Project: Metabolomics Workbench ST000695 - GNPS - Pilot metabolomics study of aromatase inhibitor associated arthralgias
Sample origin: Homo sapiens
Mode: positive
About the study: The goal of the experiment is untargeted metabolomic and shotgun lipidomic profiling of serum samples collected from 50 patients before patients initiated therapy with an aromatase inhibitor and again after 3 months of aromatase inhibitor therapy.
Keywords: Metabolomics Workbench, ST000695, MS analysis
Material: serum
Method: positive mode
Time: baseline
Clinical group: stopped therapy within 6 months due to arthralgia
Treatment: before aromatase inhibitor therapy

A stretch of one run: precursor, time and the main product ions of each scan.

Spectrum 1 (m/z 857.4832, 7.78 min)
ProductMz,RelativeIntensity
184.073,149
195.036,50
799.665,999
857.474,76

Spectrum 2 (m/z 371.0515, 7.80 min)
ProductMz,RelativeIntensity
116.966,242
129.057,97
195.038,673
208.880,41
310.984,929
371.053,999

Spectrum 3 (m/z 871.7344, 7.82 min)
ProductMz,RelativeIntensity
184.074,162
813.680,999
871.731,127

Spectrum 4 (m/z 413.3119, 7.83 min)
ProductMz,RelativeIntensity
148.889,168
162.947,127
232.981,784
250.994,255
293.003,594
293.017,137
311.020,250
396.259,167
404.302,327
413.317,999

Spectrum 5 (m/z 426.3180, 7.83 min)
ProductMz,RelativeIntensity
101.061,99
159.099,11
162.946,101
180.962,23
233.174,20
240.037,13
264.271,55
409.278,133
417.313,154
426.319,999

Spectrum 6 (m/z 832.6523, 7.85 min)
ProductMz,RelativeIntensity
184.073,154
630.615,41
649.515,40
774.634,999
832.659,877

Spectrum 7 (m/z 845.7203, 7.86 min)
ProductMz,RelativeIntensity
184.074,172
787.666,999
845.718,144

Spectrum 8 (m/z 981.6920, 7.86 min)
ProductMz,RelativeIntensity
184.074,133
787.667,999
981.692,179

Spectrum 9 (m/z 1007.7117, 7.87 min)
ProductMz,RelativeIntensity
184.073,122
813.682,999
1007.705,195

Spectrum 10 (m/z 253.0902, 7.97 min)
ProductMz,RelativeIntensity
59.063,410
116.968,605
134.979,43
195.036,999
253.088,110

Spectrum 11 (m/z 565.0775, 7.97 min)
ProductMz,RelativeIntensity
195.037,198
329.008,116
353.040,53
371.053,999
565.082,63

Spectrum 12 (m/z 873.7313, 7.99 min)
ProductMz,RelativeIntensity
184.073,140
814.572,74
814.684,100
815.687,999
873.735,88

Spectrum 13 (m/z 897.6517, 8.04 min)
ProductMz,RelativeIntensity
184.074,75
219.174,84
220.178,44
703.563,28
785.519,27
837.672,136
838.574,133
839.635,121
839.695,335
897.655,999

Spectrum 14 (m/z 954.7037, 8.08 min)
ProductMz,RelativeIntensity
184.073,78
550.633,67
617.510,114
760.583,868
872.632,35
954.699,999

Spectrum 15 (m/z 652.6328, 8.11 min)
ProductMz,RelativeIntensity
59.064,117
339.286,65
355.287,27
355.312,38
576.566,26
594.590,20
603.523,17
617.551,29
634.615,62
652.633,999

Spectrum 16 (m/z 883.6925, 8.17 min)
ProductMz,RelativeIntensity
640.597,37
764.591,117
823.662,755
825.652,122
883.691,999

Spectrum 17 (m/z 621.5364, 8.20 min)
ProductMz,RelativeIntensity
262.253,233
263.256,179
585.577,81
603.587,999

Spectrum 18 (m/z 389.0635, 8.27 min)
ProductMz,RelativeIntensity
116.968,257
195.036,999
371.055,194
389.065,71

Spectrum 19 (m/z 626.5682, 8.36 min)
ProductMz,RelativeIntensity
325.281,51
327.287,143
339.290,145
591.530,999
609.535,46
626.572,181

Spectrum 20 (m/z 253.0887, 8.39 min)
ProductMz,RelativeIntensity
59.064,424
116.968,692
134.979,61
195.037,999
253.090,92

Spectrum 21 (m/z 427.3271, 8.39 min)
ProductMz,RelativeIntensity
162.947,80
217.142,59
232.989,62
264.268,56
368.387,44
409.314,47
410.284,161
418.315,88
418.328,126
427.327,999

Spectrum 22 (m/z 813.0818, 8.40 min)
ProductMz,RelativeIntensity
184.074,42
264.269,309
614.619,138
632.631,500
650.645,54
794.683,999
795.687,49

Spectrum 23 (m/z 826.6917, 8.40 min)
ProductMz,RelativeIntensity
184.073,289
654.615,115
778.604,227
815.696,999
816.700,76

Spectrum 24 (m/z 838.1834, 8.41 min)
ProductMz,RelativeIntensity
654.610,622
655.619,310
778.606,999
779.609,560
838.180,129

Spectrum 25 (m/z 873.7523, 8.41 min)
ProductMz,RelativeIntensity
184.073,146
815.697,999
873.750,121

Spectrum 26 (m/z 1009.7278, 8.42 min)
ProductMz,RelativeIntensity
184.073,125
815.697,999
1009.722,207

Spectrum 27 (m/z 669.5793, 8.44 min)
ProductMz,RelativeIntensity
59.064,171
195.033,15
284.266,18
475.222,16
606.590,13
624.625,23
624.645,15
651.614,14
651.645,9
669.569,999

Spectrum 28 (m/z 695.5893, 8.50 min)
ProductMz,RelativeIntensity
59.063,103
264.269,48
265.269,67
580.537,999
631.633,42
632.623,270
650.638,146
654.320,494
678.462,47
695.587,611

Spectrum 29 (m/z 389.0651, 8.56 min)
ProductMz,RelativeIntensity
116.968,289
134.980,44
195.036,999
371.055,185
389.064,74

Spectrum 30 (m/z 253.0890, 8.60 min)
ProductMz,RelativeIntensity
59.063,429
116.968,685
134.979,51
195.036,999
253.089,105

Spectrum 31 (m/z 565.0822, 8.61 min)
ProductMz,RelativeIntensity
195.035,270
268.956,54
310.998,57
329.009,122
371.054,999
565.087,78

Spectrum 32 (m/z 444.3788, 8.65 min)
ProductMz,RelativeIntensity
59.063,999
183.210,275
185.112,461
245.241,301
315.181,321
399.250,271
414.310,276
427.301,795
427.319,280
444.376,691

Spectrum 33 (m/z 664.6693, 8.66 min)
ProductMz,RelativeIntensity
59.063,99
278.283,49
279.289,106
280.289,53
606.618,56
608.397,44
628.629,64
629.546,32
646.639,425
664.666,999

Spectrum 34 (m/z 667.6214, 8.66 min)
ProductMz,RelativeIntensity
264.269,199
265.271,157
339.288,94
367.323,114
368.324,117
604.601,232
631.620,182
632.564,999
649.635,781
650.569,93

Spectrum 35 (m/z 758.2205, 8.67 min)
ProductMz,RelativeIntensity
184.074,109
221.085,32
281.052,132
299.063,21
341.017,65
355.071,39
415.036,46
429.088,62
503.106,110
758.215,999

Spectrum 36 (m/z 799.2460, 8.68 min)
ProductMz,RelativeIntensity
59.062,70
184.074,71
217.018,502
411.046,999
587.063,51
605.070,259
799.246,732

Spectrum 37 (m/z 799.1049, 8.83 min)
ProductMz,RelativeIntensity
217.018,578
411.045,999
587.062,98
605.073,322
799.108,228

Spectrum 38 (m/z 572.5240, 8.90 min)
ProductMz,RelativeIntensity
101.059,118
113.064,148
131.073,102
313.272,106
348.176,297
383.358,156
460.311,597
537.497,230
570.567,142
572.527,999

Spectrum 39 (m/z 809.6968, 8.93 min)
ProductMz,RelativeIntensity
184.072,349
433.350,92
626.600,84
749.576,135
749.615,879
750.495,118
750.565,102
750.589,82
792.665,90
809.688,999

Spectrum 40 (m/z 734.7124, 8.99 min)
ProductMz,RelativeIntensity
184.071,456
369.349,137
437.359,389
463.365,154
489.394,170
491.408,293
547.480,155
573.492,432
627.263,205
734.722,999

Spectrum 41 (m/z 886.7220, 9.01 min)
ProductMz,RelativeIntensity
195.035,156
237.082,593
589.479,331
599.502,67
672.610,42
724.696,42
724.716,53
851.689,94
869.713,87
886.732,999

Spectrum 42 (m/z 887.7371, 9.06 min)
ProductMz,RelativeIntensity
237.083,68
589.479,142
590.486,309
599.497,71
600.504,116
829.707,62
852.712,51
870.427,129
870.723,62
887.745,999

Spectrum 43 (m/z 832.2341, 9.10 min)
ProductMz,RelativeIntensity
184.073,24
221.085,36
281.051,69
341.018,26
355.070,226
415.037,28
429.089,37
503.106,39
773.501,27
832.234,999

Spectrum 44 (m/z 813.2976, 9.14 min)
ProductMz,RelativeIntensity
184.073,999
195.036,59
813.293,168

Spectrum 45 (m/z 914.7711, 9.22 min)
ProductMz,RelativeIntensity
575.512,43
601.506,70
616.495,65
617.504,122
832.549,46
856.718,408
879.739,417
897.693,40
897.757,85
914.769,999

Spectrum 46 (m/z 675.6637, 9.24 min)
ProductMz,RelativeIntensity
360.352,421
640.627,999
675.665,112

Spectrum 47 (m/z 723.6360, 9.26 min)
ProductMz,RelativeIntensity
59.064,123
335.221,55
369.354,25
452.394,18
652.448,22
660.658,79
663.457,22
688.495,24
706.489,103
723.634,999

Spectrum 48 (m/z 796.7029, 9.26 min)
ProductMz,RelativeIntensity
184.072,112
467.373,96
495.405,447
523.437,112
537.487,66
607.561,278
621.586,44
680.613,71
779.576,151
796.698,999

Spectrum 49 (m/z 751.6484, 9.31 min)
ProductMz,RelativeIntensity
59.063,95
391.276,31
411.341,42
677.530,41
710.376,272
733.492,42
733.521,28
733.597,183
734.523,117
751.649,999

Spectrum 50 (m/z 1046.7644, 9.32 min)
ProductMz,RelativeIntensity
195.034,123
299.147,16
371.055,207
371.316,12
383.244,16
389.063,282
495.406,58
852.656,15
852.677,25
1046.765,999

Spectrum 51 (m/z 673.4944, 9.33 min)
ProductMz,RelativeIntensity
358.338,227
479.315,45
638.612,999

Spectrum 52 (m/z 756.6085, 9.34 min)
ProductMz,RelativeIntensity
184.074,45
337.241,155
355.244,80
397.283,18
483.362,20
696.585,355
697.587,16
703.441,30
714.606,16
756.607,999

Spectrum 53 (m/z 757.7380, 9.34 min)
ProductMz,RelativeIntensity
100.113,272
184.075,63
337.243,101
338.244,99
355.250,19
397.293,20
398.311,13
697.587,250
715.612,35
757.738,999

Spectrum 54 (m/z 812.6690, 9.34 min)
ProductMz,RelativeIntensity
184.074,129
491.409,60
515.408,47
517.426,49
519.438,45
597.492,46
601.511,54
623.501,30
795.633,41
812.659,999

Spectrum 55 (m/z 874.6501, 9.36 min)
ProductMz,RelativeIntensity
217.018,434
680.619,999
874.648,954

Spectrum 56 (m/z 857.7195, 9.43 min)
ProductMz,RelativeIntensity
184.074,81
195.036,154
626.518,60
762.503,98
774.533,39
774.560,33
792.546,77
822.599,46
840.670,37
857.714,999

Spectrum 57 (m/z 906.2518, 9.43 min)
ProductMz,RelativeIntensity
184.071,16
221.085,32
281.050,39
295.100,17
341.019,57
355.069,138
400.983,16
429.092,199
503.108,19
906.259,999

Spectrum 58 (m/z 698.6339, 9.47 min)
ProductMz,RelativeIntensity
341.299,488
367.335,403
369.354,564
397.323,999
425.362,373
551.492,609
565.523,378
593.536,465
663.626,812
681.611,345

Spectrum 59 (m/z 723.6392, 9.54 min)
ProductMz,RelativeIntensity
59.064,71
293.303,28
335.216,44
411.039,65
687.698,63
688.455,105
688.640,158
705.725,192
706.496,256
723.644,999

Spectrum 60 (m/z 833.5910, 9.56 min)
ProductMz,RelativeIntensity
184.073,59
195.035,341
524.479,50
602.515,71
604.540,46
650.525,64
650.590,37
774.528,42
774.582,38
833.593,999

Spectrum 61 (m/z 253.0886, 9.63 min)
ProductMz,RelativeIntensity
59.063,420
116.968,664
134.978,49
195.036,999
253.090,118

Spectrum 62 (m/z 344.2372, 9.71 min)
ProductMz,RelativeIntensity
133.097,46
215.024,57
233.033,66
326.229,100
327.079,999
327.208,80

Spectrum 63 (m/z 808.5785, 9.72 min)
ProductMz,RelativeIntensity
184.074,90
549.490,11
577.517,223
577.564,14
625.509,41
749.503,50
795.649,16
808.584,999

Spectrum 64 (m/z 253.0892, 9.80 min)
ProductMz,RelativeIntensity
59.063,350
116.968,632
134.978,54
195.036,999
253.087,97

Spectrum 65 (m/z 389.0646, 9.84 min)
ProductMz,RelativeIntensity
116.968,285
134.978,43
195.036,999
371.055,173
389.061,60

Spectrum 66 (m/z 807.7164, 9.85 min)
ProductMz,RelativeIntensity
59.063,112
184.073,23
509.456,10
545.459,6
624.497,10
624.563,6
805.053,6
805.106,7
805.188,12
807.714,999

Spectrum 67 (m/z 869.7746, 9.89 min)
ProductMz,RelativeIntensity
571.472,400
572.475,801
573.487,535
574.490,999
576.504,132
596.474,161
597.486,332
598.491,738
600.505,235
852.714,935

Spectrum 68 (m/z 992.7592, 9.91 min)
ProductMz,RelativeIntensity
361.271,15
571.497,12
623.498,15
647.505,140
671.502,85
673.518,17
797.663,24
798.666,225
975.737,38
992.760,999

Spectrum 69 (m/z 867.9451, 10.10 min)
ProductMz,RelativeIntensity
535.473,734
547.461,369
559.452,448
561.473,474
563.795,382
573.480,681
575.495,404
578.524,709
579.528,999
612.879,402

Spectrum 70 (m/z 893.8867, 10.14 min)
ProductMz,RelativeIntensity
521.454,819
523.474,460
547.473,791
549.487,999
575.501,868
577.514,327
603.533,334
605.545,237
858.678,124
893.890,145

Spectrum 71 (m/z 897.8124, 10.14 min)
ProductMz,RelativeIntensity
576.505,112
597.487,405
598.490,725
599.502,642
600.505,999
601.518,478
602.521,831
626.520,97
862.732,127
880.743,975

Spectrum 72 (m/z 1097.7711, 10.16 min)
ProductMz,RelativeIntensity
116.970,43
195.036,866
902.725,51
903.727,275
1097.770,999

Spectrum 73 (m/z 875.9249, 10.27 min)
ProductMz,RelativeIntensity
575.495,370
576.503,738
577.508,999
578.512,796
600.505,292
601.508,645
602.513,627
603.524,194
604.526,181
858.750,608

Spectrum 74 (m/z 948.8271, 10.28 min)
ProductMz,RelativeIntensity
313.254,111
575.500,165
599.500,196
601.516,999
625.515,283
627.530,440
649.516,802
651.532,844
675.530,194
931.769,945

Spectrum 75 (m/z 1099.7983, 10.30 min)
ProductMz,RelativeIntensity
116.968,46
195.035,999
872.771,71
904.745,121
905.741,563

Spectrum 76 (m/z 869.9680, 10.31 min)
ProductMz,RelativeIntensity
535.460,754
537.486,784
549.486,730
561.484,999
563.514,322
571.477,401
572.568,601
575.503,865
599.494,639
852.808,326

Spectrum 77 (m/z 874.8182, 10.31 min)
ProductMz,RelativeIntensity
574.491,390
575.498,708
576.506,913
577.510,999
578.522,350
579.525,369
600.507,741
601.511,900
603.525,273
857.748,754

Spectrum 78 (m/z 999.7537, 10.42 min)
ProductMz,RelativeIntensity
116.967,63
195.035,813
575.503,88
577.509,79
654.544,67
879.734,83
939.729,189
939.762,146
982.689,257
999.763,999

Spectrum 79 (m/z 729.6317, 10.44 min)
ProductMz,RelativeIntensity
59.063,999
184.076,306
667.739,86
712.494,155
712.524,66

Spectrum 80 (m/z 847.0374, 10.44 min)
ProductMz,RelativeIntensity
547.470,546
549.487,962
551.504,306
573.487,999
575.502,861
577.513,202
601.512,327
603.532,109
829.706,67
829.736,119

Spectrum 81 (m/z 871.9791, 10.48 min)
ProductMz,RelativeIntensity
551.494,403
572.573,704
573.483,927
575.504,995
598.480,442
598.590,510
599.507,999
600.506,773
854.738,637
855.758,407

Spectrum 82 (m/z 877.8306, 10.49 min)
ProductMz,RelativeIntensity
575.501,123
576.506,441
577.511,937
578.517,999
579.525,714
580.528,533
602.522,402
603.526,854
604.530,760
860.765,240

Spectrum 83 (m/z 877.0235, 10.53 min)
ProductMz,RelativeIntensity
575.501,264
576.506,768
577.510,999
578.520,688
579.524,728
601.517,193
602.521,731
603.525,940
605.539,126
859.761,219

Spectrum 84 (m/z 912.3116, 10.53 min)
ProductMz,RelativeIntensity
591.534,170
607.850,201
608.858,213
609.866,194
610.872,143
611.877,101
612.885,63
894.861,80
905.762,51
912.313,999

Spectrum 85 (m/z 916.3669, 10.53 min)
ProductMz,RelativeIntensity
610.872,95
611.878,999
612.884,912
613.889,330

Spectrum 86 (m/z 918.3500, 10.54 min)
ProductMz,RelativeIntensity
612.884,143
613.889,999
614.896,140
918.347,913

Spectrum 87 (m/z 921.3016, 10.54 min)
ProductMz,RelativeIntensity
611.911,62
612.858,54
612.891,56
613.890,565
614.891,664
615.891,999
616.896,898
918.330,63

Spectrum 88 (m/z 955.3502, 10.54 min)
ProductMz,RelativeIntensity
59.064,49
607.567,91
630.564,48
654.554,49
656.558,78
761.575,63
767.696,53
938.876,93
952.763,47
955.351,999

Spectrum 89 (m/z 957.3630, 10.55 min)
ProductMz,RelativeIntensity
59.064,38
100.114,30
672.504,14
939.765,11
939.908,48
940.797,24
940.851,37
955.767,27
957.364,999

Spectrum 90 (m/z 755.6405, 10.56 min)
ProductMz,RelativeIntensity
59.063,299
496.459,84
509.466,22
658.516,15
670.567,21
696.465,21
720.447,32
738.556,22
738.622,43
755.644,999

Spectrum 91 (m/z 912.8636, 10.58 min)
ProductMz,RelativeIntensity
264.268,170
591.532,999
609.864,145
613.518,250
614.625,165
625.517,246
630.617,258
632.632,681
894.859,668
895.774,232

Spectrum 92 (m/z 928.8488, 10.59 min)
ProductMz,RelativeIntensity
578.520,452
579.524,369
604.536,506
605.539,524
627.526,331
628.535,629
629.540,785
654.552,335
655.555,432
911.794,999

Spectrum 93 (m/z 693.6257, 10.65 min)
ProductMz,RelativeIntensity
369.352,260
370.355,871
371.358,999
372.362,408
693.627,464

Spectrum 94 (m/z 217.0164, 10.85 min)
ProductMz,RelativeIntensity
55.057,14
83.050,16
98.978,37
111.043,31
115.965,21
133.975,26
155.071,100
173.083,79
175.986,104
217.019,999

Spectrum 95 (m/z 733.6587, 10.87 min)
ProductMz,RelativeIntensity
59.063,242
184.072,97
185.076,27
195.036,41
370.361,84
372.175,28
412.416,40
673.573,148
716.518,87
733.654,999

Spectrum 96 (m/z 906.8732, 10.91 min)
ProductMz,RelativeIntensity
577.517,183
579.526,78
603.533,138
604.537,508
605.543,782
606.552,806
607.557,999
608.567,52
632.565,69
633.577,193

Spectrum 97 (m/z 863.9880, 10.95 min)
ProductMz,RelativeIntensity
563.498,93
563.540,141
564.537,622
577.504,59
578.521,305
589.550,391
589.575,144
590.556,999
604.544,92
846.787,198

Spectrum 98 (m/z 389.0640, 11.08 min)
ProductMz,RelativeIntensity
116.968,290
134.979,41
195.036,999
371.055,183
389.062,68

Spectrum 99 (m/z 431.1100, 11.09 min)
ProductMz,RelativeIntensity
116.968,129
195.035,661
237.082,999
431.110,104

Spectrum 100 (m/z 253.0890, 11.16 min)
ProductMz,RelativeIntensity
59.063,384
116.968,639
134.979,55
195.036,999
253.090,136
